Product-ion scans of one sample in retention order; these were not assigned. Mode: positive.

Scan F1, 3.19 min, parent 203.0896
{"mz_array": [139.115,162.977,115.054,174.057,172.093,188.062,115.965,46.902,133.015,122.077,160.991,93.073,131.049,174.028,113.049,147.122,149.130,173.040],
 "intensity_array": [1.000,0.892,0.658,0.622,0.586,0.532,0.478,0.468,0.468,0.459,0.459,0.442,0.433,0.433,0.423,0.423,0.423,0.423]}

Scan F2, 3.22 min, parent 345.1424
{"mz_array": [343.225,189.084,343.180,343.166,131.087,205.084,257.118,165.051,240.230,279.094,301.139,261.108,227.100,291.193,327.190,299.121,220.107,327.153],
 "intensity_array": [1.000,0.762,0.671,0.541,0.494,0.485,0.416,0.407,0.368,0.368,0.368,0.355,0.342,0.329,0.320,0.307,0.277,0.273]}

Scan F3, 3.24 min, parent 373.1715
{"mz_array": [341.172,286.155,342.175,355.186,371.183,315.162,343.192,357.203,370.301,258.112,297.158,172.097,357.209,356.193,301.211,287.185,191.108,203.105],
 "intensity_array": [1.000,0.407,0.407,0.327,0.276,0.274,0.236,0.200,0.179,0.177,0.167,0.153,0.151,0.143,0.141,0.139,0.137,0.137]}

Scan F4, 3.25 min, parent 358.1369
{"mz_array": [289.082,340.196,107.045,152.088,160.093,273.188,324.217,128.064,182.117,326.168,340.292,182.042,254.199,107.090,147.112,153.093,166.095,190.093],
 "intensity_array": [1.000,0.984,0.921,0.905,0.889,0.857,0.857,0.841,0.825,0.810,0.794,0.777,0.777,0.762,0.762,0.762,0.762,0.762]}

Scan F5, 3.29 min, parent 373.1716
{"mz_array": [286.154,341.172,342.176,190.113,343.189,371.219,356.189,371.184,313.135,287.152,261.189,296.222,344.112,355.183,288.178,250.144,243.095,269.150],
 "intensity_array": [1.000,0.837,0.569,0.497,0.497,0.420,0.395,0.395,0.308,0.243,0.235,0.235,0.235,0.235,0.225,0.221,0.217,0.217]}

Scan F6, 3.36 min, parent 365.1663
{"mz_array": [207.100,319.151,205.083,277.105,331.187,261.144,329.171,363.173,246.115,164.082,245.113,165.052,219.098,278.111,168.075,320.156,135.042,159.117],
 "intensity_array": [1.000,0.386,0.283,0.282,0.273,0.254,0.226,0.206,0.199,0.165,0.161,0.155,0.143,0.142,0.130,0.123,0.121,0.116]}

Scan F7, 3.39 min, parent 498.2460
{"mz_array": [241.103,251.086,452.246,99.041,365.102,189.069,329.118,203.154,233.156,332.179,496.313,240.177,201.058,375.114,378.207,417.204,175.114,319.968],
 "intensity_array": [1.000,0.869,0.811,0.768,0.739,0.725,0.725,0.710,0.710,0.710,0.710,0.695,0.681,0.666,0.666,0.666,0.652,0.652]}

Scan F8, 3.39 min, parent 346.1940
{"mz_array": [344.185,169.044,344.230,143.088,148.113,218.152,330.238,244.199,273.202,162.030,307.254,157.065,223.105,171.078,275.169,139.069,195.102,267.164],
 "intensity_array": [1.000,0.948,0.935,0.727,0.727,0.727,0.727,0.714,0.714,0.701,0.688,0.675,0.662,0.649,0.649,0.636,0.636,0.636]}

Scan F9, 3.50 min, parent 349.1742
{"mz_array": [347.185,168.078,237.112,203.105,169.082,153.057,222.124,230.889,333.197,172.100,149.061,217.116,221.118,235.093,235.138,269.135,301.137,332.195],
 "intensity_array": [1.000,0.884,0.391,0.168,0.163,0.149,0.135,0.129,0.114,0.110,0.104,0.104,0.104,0.097,0.092,0.092,0.091,0.091]}

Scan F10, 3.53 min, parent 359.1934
{"mz_array": [357.203,340.053,343.225,214.107,299.140,163.101,357.164,214.037,156.091,175.114,226.858,211.145,342.214,204.067,133.127,238.170,166.105,232.982],
 "intensity_array": [1.000,0.771,0.557,0.533,0.500,0.492,0.492,0.459,0.443,0.443,0.435,0.426,0.426,0.418,0.402,0.402,0.394,0.394]}

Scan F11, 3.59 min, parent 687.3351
{"mz_array": [355.186,356.194,357.203,365.208,478.287,683.401,381.269,508.942,309.171,381.242,331.193,357.158,178.096,277.162,394.082,481.154,214.148,385.174],
 "intensity_array": [1.000,0.299,0.164,0.119,0.103,0.100,0.084,0.083,0.081,0.081,0.078,0.078,0.077,0.077,0.073,0.073,0.072,0.072]}

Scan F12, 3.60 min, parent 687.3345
{"mz_array": [355.187,356.192,357.199,359.220,287.164,153.056,332.121,360.947,337.234,343.205,356.267,329.215,450.947,161.097,355.134,325.181,278.890,361.196],
 "intensity_array": [1.000,0.283,0.172,0.114,0.075,0.068,0.066,0.066,0.063,0.062,0.062,0.061,0.060,0.058,0.058,0.055,0.054,0.054]}

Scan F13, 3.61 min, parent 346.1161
{"mz_array": [168.078,183.937,153.054,125.060,167.068,115.039,344.225,183.034,259.087,229.122,297.048,257.163,285.104,150.068,164.083,235.092,331.118,197.077],
 "intensity_array": [1.000,0.395,0.296,0.183,0.173,0.156,0.152,0.130,0.119,0.111,0.111,0.103,0.103,0.101,0.101,0.099,0.099,0.097]}

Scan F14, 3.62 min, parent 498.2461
{"mz_array": [496.266,258.172,355.190,276.156,173.081,341.208,215.127,484.267,164.989,166.087,325.181,423.236,190.069,308.129,314.144,151.108,219.061,275.099],
 "intensity_array": [1.000,0.225,0.175,0.152,0.144,0.144,0.139,0.139,0.137,0.137,0.137,0.137,0.134,0.124,0.124,0.122,0.122,0.122]}

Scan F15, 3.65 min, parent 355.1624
{"mz_array": [353.234,352.228,325.175,340.208,212.202,301.142,263.202,148.057,229.079,167.070,107.075,284.218,171.119,313.287,318.226,276.973,124.019,188.088],
 "intensity_array": [1.000,0.805,0.588,0.279,0.267,0.167,0.165,0.152,0.142,0.140,0.137,0.135,0.132,0.130,0.130,0.125,0.120,0.120]}

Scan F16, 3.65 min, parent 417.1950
{"mz_array": [383.181,400.221,385.192,357.200,414.267,399.207,397.210,120.053,156.091,211.827,358.232,355.213,371.216,415.211,117.067,183.114,339.191,371.270],
 "intensity_array": [1.000,0.592,0.534,0.475,0.417,0.305,0.301,0.283,0.265,0.265,0.265,0.260,0.260,0.256,0.247,0.247,0.233,0.233]}

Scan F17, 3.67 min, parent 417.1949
{"mz_array": [415.210,400.221,386.197,357.204,383.187,385.198,325.172,341.208,339.190,358.209,401.225,263.128,343.187,214.147,355.184,372.192,384.182,300.780],
 "intensity_array": [1.000,0.787,0.674,0.629,0.629,0.419,0.342,0.342,0.336,0.313,0.310,0.303,0.277,0.236,0.229,0.229,0.206,0.203]}

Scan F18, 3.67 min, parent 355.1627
{"mz_array": [353.233,352.227,325.183,212.199,213.204,287.170,277.185,200.156,207.104,311.115,321.190,184.077,272.065,341.210,128.102,109.063,97.067,273.112],
 "intensity_array": [1.000,0.614,0.505,0.490,0.443,0.354,0.338,0.307,0.307,0.286,0.266,0.260,0.250,0.250,0.245,0.240,0.234,0.234]}

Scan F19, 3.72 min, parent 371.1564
{"mz_array": [190.060,245.081,174.037,191.064,325.181,208.069,128.071,354.186,171.122,353.176,259.090,293.206,302.148,275.115,259.827,128.035,176.055,218.090],
 "intensity_array": [1.000,0.243,0.232,0.213,0.161,0.140,0.105,0.101,0.099,0.099,0.098,0.098,0.094,0.093,0.091,0.089,0.089,0.086]}

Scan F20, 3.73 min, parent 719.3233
{"mz_array": [371.183,370.156,372.186,190.059,245.080,373.187,375.217,339.155,208.072,374.205,393.174,191.064,184.982,341.133,243.149,566.379,155.029,422.152],
 "intensity_array": [1.000,0.231,0.214,0.212,0.139,0.136,0.104,0.065,0.064,0.064,0.056,0.052,0.048,0.047,0.044,0.044,0.043,0.043]}

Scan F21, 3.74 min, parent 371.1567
{"mz_array": [190.061,245.077,354.176,174.038,246.086,191.062,259.099,339.155,263.085,353.167,231.098,369.267,260.118,325.182,311.164,121.092,211.156,268.180],
 "intensity_array": [1.000,0.611,0.137,0.131,0.120,0.116,0.107,0.077,0.065,0.065,0.059,0.054,0.052,0.051,0.048,0.046,0.046,0.045]}

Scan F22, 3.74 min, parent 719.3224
{"mz_array": [371.183,372.184,190.061,370.154,375.213,372.151,373.194,437.204,246.082,374.154,259.095,412.201,245.081,208.075,366.197,201.056,317.209,384.216],
 "intensity_array": [1.000,0.361,0.311,0.284,0.149,0.130,0.129,0.094,0.086,0.086,0.071,0.058,0.049,0.048,0.041,0.040,0.040,0.039]}

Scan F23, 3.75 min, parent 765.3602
{"mz_array": [417.222,438.200,418.230,357.204,385.196,371.180,329.172,400.219,152.039,370.152,420.252,194.092,201.111,355.888,177.979,358.209,267.099,414.223],
 "intensity_array": [1.000,0.270,0.225,0.220,0.191,0.174,0.129,0.114,0.107,0.106,0.088,0.086,0.086,0.086,0.085,0.085,0.080,0.080]}

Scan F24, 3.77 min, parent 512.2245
{"mz_array": [510.251,183.069,175.048,132.105,400.136,407.171,235.131,293.121,142.078,135.009,229.937,441.337,483.273,131.051,317.198,414.207,98.071,361.011],
 "intensity_array": [1.000,0.479,0.445,0.424,0.403,0.389,0.361,0.361,0.354,0.347,0.340,0.340,0.333,0.326,0.326,0.326,0.319,0.319]}

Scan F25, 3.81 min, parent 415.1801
{"mz_array": [371.181,119.086,328.164,413.269,372.186,269.156,245.080,329.169,369.169,373.187,285.143,357.211,120.090,197.111,335.213,311.161,363.256,170.093],
 "intensity_array": [1.000,0.391,0.369,0.221,0.212,0.208,0.171,0.155,0.152,0.140,0.123,0.107,0.098,0.098,0.093,0.092,0.090,0.087]}

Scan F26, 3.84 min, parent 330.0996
{"mz_array": [193.120,224.104,251.167,145.100,147.112,194.128,255.176,157.102,283.129,205.089,224.244,237.146,173.089,105.070,135.076,228.164,185.139,109.061],
 "intensity_array": [1.000,0.966,0.864,0.727,0.625,0.591,0.591,0.580,0.580,0.557,0.557,0.557,0.545,0.534,0.534,0.534,0.523,0.511]}

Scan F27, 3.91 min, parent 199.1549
{"mz_array": [163.148,181.160,111.079,125.094,129.090,182.161,107.086,126.102,164.152,115.075,139.148,109.104,174.969,143.106,97.101,101.096,139.111,111.114],
 "intensity_array": [1.000,0.910,0.324,0.247,0.245,0.227,0.207,0.186,0.180,0.164,0.164,0.152,0.148,0.145,0.129,0.129,0.129,0.123]}

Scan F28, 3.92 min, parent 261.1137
{"mz_array": [221.152,222.151,181.057,199.064,259.116,239.163,162.981,248.938,105.070,221.207,163.150,213.005,172.099,187.153,195.133,185.112,259.168,152.081],
 "intensity_array": [1.000,0.236,0.168,0.127,0.115,0.088,0.079,0.072,0.069,0.066,0.062,0.062,0.058,0.058,0.058,0.055,0.055,0.052]}

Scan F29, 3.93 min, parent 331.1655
{"mz_array": [168.079,219.101,207.063,135.086,163.121,205.092,201.173,161.881,329.167,253.176,246.867,195.138,143.083,269.182,314.188,121.098,109.101,130.158],
 "intensity_array": [1.000,0.981,0.755,0.655,0.627,0.564,0.536,0.527,0.527,0.518,0.509,0.500,0.473,0.473,0.454,0.436,0.427,0.427]}

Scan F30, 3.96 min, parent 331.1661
{"mz_array": [153.054,168.078,155.068,177.093,283.142,329.208,258.191,107.050,221.151,261.224,154.057,271.123,206.122,313.183,169.076,177.127,175.114,279.053],
 "intensity_array": [1.000,0.931,0.572,0.572,0.531,0.469,0.448,0.386,0.386,0.386,0.379,0.372,0.352,0.352,0.345,0.345,0.338,0.338]}

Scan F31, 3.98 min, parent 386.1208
{"mz_array": [99.070,355.142,350.683,181.117,273.191,369.181,249.971,111.069,201.167,119.084,267.109,322.028,306.176,314.084,188.059,234.147,201.108,203.000],
 "intensity_array": [1.000,0.952,0.936,0.921,0.921,0.921,0.889,0.873,0.873,0.857,0.857,0.857,0.826,0.826,0.810,0.810,0.778,0.762]}

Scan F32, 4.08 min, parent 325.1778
{"mz_array": [168.079,153.055,139.073,245.153,223.097,285.273,286.286,169.082,208.120,135.120,283.149,170.947,323.267,280.204,125.060,179.152,184.074,318.187],
 "intensity_array": [1.000,0.232,0.198,0.196,0.192,0.189,0.167,0.163,0.156,0.127,0.127,0.125,0.125,0.123,0.116,0.116,0.116,0.116]}

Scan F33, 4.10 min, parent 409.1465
{"mz_array": [391.162,392.167,407.191,105.072,331.150,407.135,197.130,329.219,205.197,237.067,143.145,288.092,144.092,315.161,326.154,171.115,305.150,119.086],
 "intensity_array": [1.000,0.962,0.865,0.779,0.712,0.664,0.615,0.587,0.567,0.558,0.529,0.529,0.519,0.519,0.510,0.500,0.500,0.481]}

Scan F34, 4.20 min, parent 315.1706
{"mz_array": [313.178,297.179,158.969,257.977,299.211,193.056,136.051,215.019,298.186,178.098,289.115,195.138,209.129,300.211,123.081,223.072,194.119,245.110],
 "intensity_array": [1.000,0.245,0.193,0.162,0.131,0.102,0.100,0.097,0.095,0.091,0.091,0.088,0.088,0.086,0.084,0.084,0.083,0.083]}

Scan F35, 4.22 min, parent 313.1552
{"mz_array": [297.180,275.197,298.183,149.058,311.129,293.213,281.053,311.159,233.091,237.130,293.080,271.051,224.116,276.172,226.104,301.194,111.083,292.038],
 "intensity_array": [1.000,0.714,0.616,0.594,0.571,0.564,0.534,0.519,0.474,0.436,0.421,0.414,0.406,0.406,0.399,0.399,0.391,0.384]}

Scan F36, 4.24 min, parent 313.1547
{"mz_array": [297.180,228.112,224.044,311.213,271.182,286.149,265.252,279.230,295.178,245.163,311.062,311.133,271.071,297.243,153.093,193.131,178.973,232.148],
 "intensity_array": [1.000,0.722,0.689,0.655,0.644,0.644,0.634,0.589,0.589,0.578,0.578,0.578,0.555,0.555,0.544,0.544,0.511,0.511]}

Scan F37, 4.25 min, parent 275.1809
{"mz_array": [273.183,131.087,117.069,181.097,133.104,159.120,257.185,209.151,183.114,185.132,105.069,160.131,238.160,157.102,171.119,217.156,154.077,182.115],
 "intensity_array": [1.000,0.521,0.466,0.393,0.389,0.380,0.380,0.372,0.363,0.350,0.342,0.342,0.342,0.338,0.308,0.308,0.295,0.291]}

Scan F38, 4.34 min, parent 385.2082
{"mz_array": [325.211,383.252,347.148,326.216,346.118,307.188,315.195,180.007,347.219,179.093,255.175,289.176,119.090,359.262,164.093,135.081,249.085,273.198],
 "intensity_array": [1.000,0.773,0.440,0.391,0.358,0.288,0.284,0.259,0.259,0.251,0.251,0.243,0.239,0.234,0.230,0.226,0.226,0.226]}

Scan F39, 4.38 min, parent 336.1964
{"mz_array": [153.050,181.085,336.192,211.156,139.077,159.119,249.248,229.201,135.117,161.117,195.001,180.109,224.103,244.886,161.099,327.200,95.052,169.086],
 "intensity_array": [1.000,0.742,0.621,0.516,0.508,0.460,0.460,0.452,0.444,0.436,0.419,0.403,0.395,0.395,0.387,0.387,0.379,0.379]}

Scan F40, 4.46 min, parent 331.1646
{"mz_array": [205.084,245.116,313.180,173.093,164.083,273.188,329.165,246.120,206.091,329.229,204.114,315.168,133.062,208.152,115.050,166.060,314.189,220.128],
 "intensity_array": [1.000,0.644,0.336,0.229,0.216,0.142,0.133,0.125,0.114,0.105,0.096,0.095,0.093,0.085,0.081,0.081,0.079,0.069]}

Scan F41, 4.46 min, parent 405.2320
{"mz_array": [347.153,160.076,218.155,158.963,119.091,191.184,239.047,234.150,259.046,259.203,362.245,277.059,135.111,328.217,392.725,231.098,201.128,222.119],
 "intensity_array": [1.000,0.778,0.778,0.679,0.568,0.555,0.555,0.543,0.543,0.531,0.531,0.518,0.506,0.506,0.506,0.494,0.482,0.482]}

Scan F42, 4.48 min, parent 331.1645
{"mz_array": [245.116,205.085,173.094,246.118,313.176,164.080,204.115,206.087,121.021,163.073,174.097,143.073,329.138,183.114,138.111,193.081,230.149,193.164],
 "intensity_array": [1.000,0.628,0.317,0.252,0.195,0.170,0.093,0.080,0.076,0.073,0.072,0.070,0.070,0.069,0.062,0.061,0.061,0.057]}

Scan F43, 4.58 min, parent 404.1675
{"mz_array": [327.238,123.117,388.175,185.099,402.235,191.190,229.161,342.273,209.135,195.110,298.105,325.214,205.029,261.151,379.155,329.071,336.209,344.231],
 "intensity_array": [1.000,0.849,0.572,0.538,0.521,0.471,0.471,0.471,0.454,0.445,0.437,0.429,0.420,0.420,0.420,0.412,0.412,0.412]}

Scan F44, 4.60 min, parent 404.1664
{"mz_array": [325.211,344.225,329.077,329.246,343.226,275.122,181.015,269.929,249.160,402.166,259.126,283.199,340.189,348.039,288.879,386.270,401.231,223.063],
 "intensity_array": [1.000,0.554,0.546,0.523,0.523,0.508,0.470,0.416,0.377,0.369,0.346,0.346,0.346,0.346,0.338,0.338,0.338,0.331]}

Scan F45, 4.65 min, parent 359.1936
{"mz_array": [357.203,208.043,91.123,171.122,196.996,181.181,209.137,299.202,341.125,237.167,201.165,315.189,199.144,266.225,226.152,335.195,188.080,258.018],
 "intensity_array": [1.000,0.231,0.195,0.195,0.192,0.188,0.188,0.184,0.184,0.177,0.170,0.170,0.167,0.167,0.160,0.160,0.156,0.156]}

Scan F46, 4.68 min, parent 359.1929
{"mz_array": [357.205,136.036,180.025,121.101,131.090,243.071,323.197,287.150,289.089,115.961,177.065,228.877,231.134,275.119,351.063,314.250,136.128,331.179],
 "intensity_array": [1.000,0.722,0.439,0.372,0.372,0.322,0.300,0.283,0.283,0.278,0.278,0.278,0.278,0.278,0.272,0.267,0.261,0.261]}

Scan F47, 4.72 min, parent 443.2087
{"mz_array": [383.219,384.219,323.201,385.225,331.185,218.111,441.292,229.074,135.083,304.233,375.148,401.234,173.137,403.122,342.221,440.301,441.273,373.274],
 "intensity_array": [1.000,0.370,0.220,0.136,0.130,0.129,0.113,0.104,0.100,0.100,0.099,0.099,0.095,0.095,0.092,0.090,0.090,0.088]}

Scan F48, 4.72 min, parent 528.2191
{"mz_array": [303.144,302.144,456.198,150.029,192.954,358.157,359.171,457.193,288.121,342.131,335.130,525.286,136.058,416.668,162.093,191.067,189.134,207.082],
 "intensity_array": [1.000,0.967,0.588,0.549,0.523,0.510,0.477,0.477,0.471,0.471,0.412,0.412,0.405,0.379,0.360,0.353,0.340,0.333]}

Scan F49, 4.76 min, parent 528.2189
{"mz_array": [302.138,231.096,289.129,120.988,106.026,121.046,358.172,456.190,444.251,288.120,303.138,152.073,221.068,442.202,406.180,331.189,313.189,402.194],
 "intensity_array": [1.000,0.804,0.714,0.693,0.679,0.671,0.643,0.643,0.553,0.532,0.490,0.441,0.399,0.399,0.392,0.378,0.371,0.371]}

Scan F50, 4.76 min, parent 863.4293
{"mz_array": [443.240,383.218,444.244,384.220,323.195,445.248,461.249,401.227,462.261,324.201,444.302],
 "intensity_array": [1.000,0.501,0.365,0.164,0.068,0.062,0.058,0.033,0.029,0.023,0.022]}

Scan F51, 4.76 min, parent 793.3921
{"mz_array": [443.240,373.198,383.219,376.245,384.222,190.060,375.215,444.242,374.202,445.239,461.253,323.197,385.220,378.232,324.194,449.520,206.144,331.187],
 "intensity_array": [1.000,0.612,0.468,0.193,0.188,0.172,0.164,0.146,0.107,0.092,0.086,0.079,0.077,0.056,0.055,0.049,0.041,0.041]}

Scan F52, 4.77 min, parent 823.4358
{"mz_array": [403.246,401.228,385.234,386.241,404.246,325.212,327.228,341.209,444.240,443.242,371.214,358.162,343.221,383.212,373.066,405.262,384.227,387.185],
 "intensity_array": [1.000,0.366,0.207,0.187,0.167,0.157,0.143,0.126,0.124,0.108,0.089,0.070,0.069,0.067,0.064,0.064,0.063,0.062]}

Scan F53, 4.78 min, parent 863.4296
{"mz_array": [443.241,383.219,444.243,384.222,323.198,461.250,445.244,324.202,385.221,401.230,441.291],
 "intensity_array": [1.000,0.678,0.271,0.223,0.103,0.080,0.055,0.044,0.040,0.021,0.021]}

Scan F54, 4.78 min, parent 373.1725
{"mz_array": [190.060,331.175,191.060,354.324,295.198,331.124,333.274,222.077,272.232,143.083,147.037,245.081,279.179,227.155,196.025,285.138,189.048,241.158],
 "intensity_array": [1.000,0.174,0.136,0.101,0.088,0.084,0.084,0.081,0.081,0.080,0.080,0.080,0.080,0.078,0.076,0.076,0.075,0.075]}

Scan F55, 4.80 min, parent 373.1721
{"mz_array": [190.061,191.061,325.166,355.185,203.072,343.184,326.194,325.235,331.075,244.083,296.195,256.146,313.224,237.213,208.079,287.191,123.117,205.086],
 "intensity_array": [1.000,0.113,0.097,0.069,0.065,0.065,0.058,0.057,0.057,0.056,0.055,0.054,0.054,0.053,0.052,0.051,0.050,0.050]}

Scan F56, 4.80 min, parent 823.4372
{"mz_array": [403.245,404.246,385.231,386.238,443.240,383.219,325.216,343.223,401.232,327.227,444.243,267.205,402.234,299.202,163.111,187.147,353.112,387.246],
 "intensity_array": [1.000,0.253,0.226,0.207,0.177,0.170,0.167,0.146,0.127,0.118,0.108,0.078,0.071,0.065,0.063,0.062,0.058,0.056]}

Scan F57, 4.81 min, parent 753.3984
{"mz_array": [333.205,443.238,383.222,331.186,334.205,336.248,335.209,444.246,207.097,375.206,246.159,257.112,403.248,323.198,164.136,404.247,373.198,384.225],
 "intensity_array": [1.000,0.516,0.410,0.406,0.378,0.240,0.175,0.173,0.170,0.162,0.147,0.144,0.144,0.138,0.133,0.131,0.130,0.117]}

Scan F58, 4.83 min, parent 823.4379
{"mz_array": [403.246,404.248,343.224,405.254,443.242,383.221,385.236,386.248,327.231,325.213,402.229,444.243,303.232,328.231,371.219,384.216,302.186,407.199],
 "intensity_array": [1.000,0.508,0.337,0.208,0.186,0.168,0.165,0.163,0.155,0.154,0.134,0.132,0.113,0.113,0.113,0.112,0.107,0.101]}

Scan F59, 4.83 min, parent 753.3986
{"mz_array": [333.203,443.241,383.221,444.240,336.251,384.218,334.206,315.199,246.159,207.098,401.229,287.164,343.220,403.245,335.213,323.196,288.165,206.127],
 "intensity_array": [1.000,0.605,0.321,0.251,0.212,0.134,0.132,0.114,0.113,0.107,0.107,0.101,0.087,0.087,0.086,0.084,0.078,0.077]}

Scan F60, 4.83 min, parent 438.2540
{"mz_array": [301.217,302.220,187.151,145.100,189.165,361.233,273.222,147.113,213.162,265.195,243.171,173.132,135.117,157.100,161.134,255.212,373.195,343.234],
 "intensity_array": [1.000,0.317,0.260,0.223,0.217,0.217,0.196,0.177,0.172,0.166,0.164,0.151,0.149,0.149,0.147,0.143,0.138,0.134]}

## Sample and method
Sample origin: Cyanobacteria
Acquired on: maXis
Preparation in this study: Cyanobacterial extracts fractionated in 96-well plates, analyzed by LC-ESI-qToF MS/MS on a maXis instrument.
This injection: method: LC-ESI-qToF MS/MS, maXis
Project: Cyanobacteria
